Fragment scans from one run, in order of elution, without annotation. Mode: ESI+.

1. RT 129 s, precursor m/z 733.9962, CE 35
<pre>
55.990	0.049
91.967	0.591
93.964	0.174
108.993	1.000
109.977	0.051
110.991	0.317
126.020	0.068
128.017	0.039
197.973	0.307
199.971	0.358
201.968	0.114
250.977	0.113
252.974	0.176
254.971	0.056
303.980	0.275
305.977	0.687
307.974	0.408
309.972	0.046
356.983	0.124
358.981	0.497
360.978	0.447
362.975	0.077
</pre>

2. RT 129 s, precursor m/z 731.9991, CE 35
<pre>
55.990	0.057
91.967	0.618
93.964	0.103
108.993	1.000
109.978	0.057
110.991	0.222
126.020	0.116
128.017	0.037
197.973	0.415
199.971	0.281
201.968	0.042
250.977	0.169
252.974	0.168
254.971	0.047
303.980	0.491
305.978	0.717
307.975	0.170
356.984	0.301
358.981	0.655
360.978	0.229
411.987	0.035
714.835	0.031
</pre>

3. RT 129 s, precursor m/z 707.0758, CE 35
<pre>
63.025	0.129
88.064	0.245
94.902	0.131
94.960	0.129
110.110	0.138
177.044	0.445
283.051	1.000
336.054	0.481
389.056	0.186
468.572	0.163
529.985	0.127
698.118	0.171
</pre>

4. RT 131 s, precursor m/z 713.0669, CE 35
<pre>
66.053	0.157
87.912	0.171
88.064	0.339
90.061	0.181
100.957	0.147
177.044	0.550
179.041	0.583
218.091	0.138
219.947	0.171
239.960	0.151
246.048	0.163
283.051	0.331
285.048	1.000
287.045	0.615
338.051	0.317
340.049	0.267
399.797	0.196
547.465	0.176
567.219	0.159
620.016	0.142
648.317	0.172
</pre>

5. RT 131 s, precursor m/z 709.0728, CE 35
<pre>
73.901	0.474
88.064	0.595
134.824	0.542
159.108	0.470
177.044	0.877
283.051	1.000
285.048	0.966
338.052	0.778
386.171	0.504
588.561	0.535
</pre>

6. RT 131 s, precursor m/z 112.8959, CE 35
<pre>
75.083	0.145
82.086	0.122
97.035	0.122
101.929	0.132
112.896	1.000
</pre>

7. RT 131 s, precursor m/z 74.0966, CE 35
<pre>
60.189	0.018
62.012	0.018
63.718	0.020
74.097	1.000
</pre>

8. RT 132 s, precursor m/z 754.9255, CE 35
<pre>
51.896	0.151
61.069	0.155
112.896	0.954
114.893	0.323
129.923	1.000
131.920	0.451
182.856	0.149
218.903	0.279
220.900	0.702
222.898	0.196
266.938	0.154
273.903	0.357
324.910	0.225
326.907	0.533
328.904	0.484
361.411	0.171
377.911	0.211
379.910	0.555
381.907	0.413
712.480	0.189
</pre>

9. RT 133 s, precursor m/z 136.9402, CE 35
<pre>
77.891	0.424
81.070	1.000
82.968	0.525
89.122	0.476
119.036	0.972
127.976	0.496
</pre>

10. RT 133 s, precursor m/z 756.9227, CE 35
<pre>
55.926	0.194
56.950	0.210
65.929	0.203
79.961	0.199
106.132	0.189
112.896	1.000
114.893	0.417
123.970	0.228
129.923	0.909
131.920	0.582
144.865	0.195
218.903	0.307
220.900	0.770
222.897	0.411
268.929	0.193
273.903	0.357
326.907	0.403
328.904	0.436
379.911	0.321
381.908	0.705
383.904	0.271
735.928	0.230
</pre>

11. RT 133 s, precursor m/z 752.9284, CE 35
<pre>
56.969	0.170
81.887	0.167
112.896	0.693
114.893	0.252
129.923	1.000
131.920	0.353
139.076	0.180
179.939	0.167
189.846	0.183
190.877	0.158
218.903	0.733
220.900	0.593
235.298	0.168
271.907	0.197
274.340	0.161
326.907	0.406
377.914	0.363
379.910	0.698
379.952	0.170
382.776	0.186
421.091	0.225
575.546	0.167
</pre>

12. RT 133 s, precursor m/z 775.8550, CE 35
<pre>
64.077	0.118
109.002	0.118
186.829	0.841
188.110	0.123
188.826	0.694
190.824	0.179
239.832	0.721
241.829	1.000
243.827	0.199
292.836	0.153
294.833	0.222
296.831	0.141
324.268	0.119
345.839	0.141
347.836	0.503
349.834	0.289
373.797	0.151
398.843	0.208
400.840	0.618
402.837	0.511
527.973	0.136
530.393	0.134
</pre>

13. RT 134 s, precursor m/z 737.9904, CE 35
<pre>
69.918	0.332
79.039	0.369
89.060	0.577
109.926	0.367
149.969	0.414
149.979	0.411
149.997	0.459
150.007	0.377
186.216	0.351
224.995	0.351
549.491	1.000
557.663	0.398
631.868	0.362
708.585	0.374
</pre>

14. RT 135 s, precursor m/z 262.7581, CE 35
<pre>
50.000	0.041
59.049	0.136
90.030	0.045
112.896	1.000
114.894	0.559
210.867	0.044
</pre>

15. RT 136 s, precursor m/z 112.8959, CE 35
<pre>
64.312	0.127
71.519	0.125
77.567	0.106
104.300	0.115
112.896	1.000
</pre>

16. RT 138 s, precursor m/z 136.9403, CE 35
<pre>
60.041	0.678
65.039	0.706
81.070	1.000
95.131	0.773
119.035	0.975
</pre>

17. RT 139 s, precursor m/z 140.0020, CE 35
<pre>
69.034	1.000
95.086	0.571
119.906	0.583
</pre>

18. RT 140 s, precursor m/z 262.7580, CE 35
<pre>
59.049	0.100
94.930	0.057
103.076	0.028
110.968	0.035
112.896	1.000
114.893	0.432
116.101	0.033
188.088	0.035
</pre>

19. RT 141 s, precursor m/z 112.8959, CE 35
<pre>
54.568	0.133
61.107	0.130
98.442	0.137
112.896	1.000
</pre>

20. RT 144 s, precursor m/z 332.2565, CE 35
<pre>
58.066	0.339
91.055	1.000
240.270	0.341
</pre>

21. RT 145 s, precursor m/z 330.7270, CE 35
<pre>
73.005	0.421
91.055	1.000
92.033	0.489
115.977	0.599
160.996	0.462
217.978	0.441
</pre>

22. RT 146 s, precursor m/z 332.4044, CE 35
<pre>
58.066	0.330
91.055	1.000
240.270	0.349
</pre>

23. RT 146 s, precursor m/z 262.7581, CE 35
<pre>
57.070	0.046
59.049	0.087
112.896	1.000
114.893	0.438
157.894	0.048
191.039	0.054
194.079	0.051
</pre>

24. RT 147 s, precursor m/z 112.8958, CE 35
<pre>
50.062	0.107
111.144	0.119
112.896	1.000
</pre>

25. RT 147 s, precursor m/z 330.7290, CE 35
<pre>
61.978	0.395
62.081	0.481
88.022	0.417
91.055	1.000
170.968	0.395
181.073	0.448
295.875	0.441
296.900	0.465
</pre>

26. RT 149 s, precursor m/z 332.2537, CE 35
<pre>
58.066	0.314
91.055	1.000
240.270	0.368
</pre>

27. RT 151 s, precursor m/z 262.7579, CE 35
<pre>
57.009	0.056
59.049	0.121
70.005	0.049
105.087	0.055
112.896	1.000
114.893	0.500
191.855	0.062
208.263	0.077
211.164	0.065
258.065	0.057
</pre>

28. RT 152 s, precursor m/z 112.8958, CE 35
<pre>
56.658	0.119
57.970	0.134
67.435	0.109
112.896	1.000
</pre>

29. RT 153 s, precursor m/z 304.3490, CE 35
<pre>
58.066	0.287
91.055	1.000
212.238	0.326
</pre>

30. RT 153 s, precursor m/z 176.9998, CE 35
<pre>
56.771	0.323
78.862	0.272
91.451	0.274
93.653	0.327
105.682	0.304
107.324	0.271
108.718	0.285
117.809	0.304
136.062	1.000
173.548	0.609
</pre>

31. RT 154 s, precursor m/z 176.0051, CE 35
<pre>
52.474	0.835
58.472	0.844
65.600	0.985
78.597	0.834
126.318	0.945
160.360	0.876
162.442	1.000
</pre>

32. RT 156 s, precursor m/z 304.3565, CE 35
<pre>
58.066	0.289
91.055	1.000
212.238	0.316
</pre>

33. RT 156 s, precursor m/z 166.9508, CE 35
<pre>
52.517	0.944
59.501	1.000
63.309	0.925
77.332	0.868
77.413	0.832
83.666	0.833
85.739	0.860
101.399	0.864
101.976	0.900
107.296	0.850
109.841	0.934
130.433	0.837
</pre>

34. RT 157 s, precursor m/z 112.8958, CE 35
<pre>
68.062	0.172
77.999	0.140
81.874	0.157
82.917	0.171
106.141	0.180
112.896	1.000
</pre>

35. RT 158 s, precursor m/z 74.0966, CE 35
<pre>
50.536	0.020
51.247	0.019
52.508	0.016
72.172	0.018
74.097	1.000
</pre>

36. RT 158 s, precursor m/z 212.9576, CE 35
<pre>
58.065	1.000
93.972	0.202
</pre>

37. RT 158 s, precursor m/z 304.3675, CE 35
<pre>
58.066	0.284
91.055	1.000
212.238	0.315
</pre>

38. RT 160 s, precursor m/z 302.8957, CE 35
<pre>
58.937	0.395
82.034	0.518
91.055	1.000
112.896	0.771
114.144	0.408
117.951	0.417
</pre>

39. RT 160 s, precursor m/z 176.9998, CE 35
<pre>
73.070	0.852
104.038	0.709
108.935	0.758
136.062	1.000
170.182	0.692
</pre>

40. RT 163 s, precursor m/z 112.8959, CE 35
<pre>
97.040	0.144
110.036	0.120
112.896	1.000
</pre>

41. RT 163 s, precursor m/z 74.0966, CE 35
<pre>
51.393	0.015
51.525	0.015
63.297	0.021
74.097	1.000
</pre>

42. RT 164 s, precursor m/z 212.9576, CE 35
<pre>
80.874	0.842
81.934	0.727
149.969	0.847
149.979	1.000
149.999	0.853
175.006	0.730
205.073	0.789
</pre>

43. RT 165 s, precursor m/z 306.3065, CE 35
<pre>
58.065	0.188
71.019	0.149
91.055	0.331
92.058	0.342
112.896	0.356
114.893	0.164
127.916	0.138
219.175	0.276
258.256	0.138
259.773	0.134
306.308	1.000
</pre>

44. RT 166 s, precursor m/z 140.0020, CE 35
<pre>
64.080	0.508
69.034	1.000
91.040	0.557
128.091	0.470
</pre>

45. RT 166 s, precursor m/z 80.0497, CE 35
<pre>
53.039	0.091
80.050	1.000
</pre>

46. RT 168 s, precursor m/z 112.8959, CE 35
<pre>
58.179	0.093
71.241	0.098
78.399	0.097
100.353	0.102
102.653	0.108
112.896	1.000
</pre>

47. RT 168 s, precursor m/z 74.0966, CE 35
<pre>
63.885	0.015
74.097	1.000
</pre>

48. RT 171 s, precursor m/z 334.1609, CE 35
<pre>
59.061	1.000
91.054	0.023
112.896	0.188
260.762	0.012
</pre>

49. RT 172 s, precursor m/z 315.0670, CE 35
<pre>
56.965	0.156
66.883	0.160
68.005	0.149
112.896	0.376
128.134	0.157
175.138	0.148
191.854	0.160
255.864	0.186
269.080	0.177
315.067	1.000
</pre>

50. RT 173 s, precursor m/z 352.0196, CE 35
<pre>
73.876	0.037
121.138	0.042
144.946	0.042
185.031	0.047
341.198	0.040
352.021	1.000
</pre>

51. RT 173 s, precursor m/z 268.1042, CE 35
<pre>
136.062	1.000
268.105	0.048
</pre>

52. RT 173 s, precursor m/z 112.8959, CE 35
<pre>
51.414	0.126
62.505	0.130
72.364	0.119
74.663	0.133
80.624	0.121
83.624	0.120
90.966	0.126
92.282	0.121
112.896	1.000
</pre>

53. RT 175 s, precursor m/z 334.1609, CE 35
<pre>
59.061	1.000
91.055	0.011
112.896	0.153
</pre>

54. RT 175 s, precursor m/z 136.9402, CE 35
<pre>
55.029	0.296
81.070	0.619
94.040	0.622
95.086	0.368
110.035	0.788
119.035	1.000
127.037	0.271
</pre>

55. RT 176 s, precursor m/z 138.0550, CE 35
<pre>
56.013	0.911
70.918	0.287
88.990	0.274
96.045	1.000
111.037	0.348
118.086	0.315
138.055	0.542
</pre>

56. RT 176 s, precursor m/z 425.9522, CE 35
<pre>
53.934	0.071
112.896	0.161
149.989	0.111
150.008	0.085
153.065	0.074
184.891	0.077
352.020	1.000
369.160	0.090
415.113	0.089
</pre>

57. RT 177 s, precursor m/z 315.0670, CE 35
<pre>
64.071	0.220
168.003	0.215
188.991	0.193
267.898	0.200
315.068	1.000
</pre>

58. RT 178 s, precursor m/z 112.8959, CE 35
<pre>
50.981	0.130
93.027	0.129
95.024	0.388
112.896	1.000
</pre>

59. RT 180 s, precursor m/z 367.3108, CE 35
<pre>
65.088	0.052
65.885	0.039
66.048	0.037
85.030	0.046
88.046	0.048
112.896	0.046
112.957	0.047
114.893	0.057
130.120	0.042
159.159	0.038
176.144	0.187
190.087	0.133
239.244	0.048
294.186	0.064
295.305	0.038
367.312	1.000
</pre>

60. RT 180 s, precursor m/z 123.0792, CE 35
<pre>
80.050	1.000
82.053	0.649
96.045	0.353
105.103	0.173
</pre>

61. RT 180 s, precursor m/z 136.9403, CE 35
<pre>
69.904	0.306
78.053	0.304
81.070	0.821
93.963	0.349
94.040	0.444
110.035	0.669
119.036	1.000
128.028	0.344
</pre>

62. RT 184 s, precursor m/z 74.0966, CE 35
<pre>
74.060	0.080
74.097	1.000
</pre>

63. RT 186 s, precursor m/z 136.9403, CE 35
<pre>
78.880	0.420
81.070	0.623
119.036	1.000
</pre>

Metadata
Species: Vibrio cholerae
Acquired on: Thermo Fusion Orbitrap
Material: bacterial cells
Strain: N16961 background
Genotype: wild type
Method: hilic pos
Run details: sample source: Bacterial origin
Study: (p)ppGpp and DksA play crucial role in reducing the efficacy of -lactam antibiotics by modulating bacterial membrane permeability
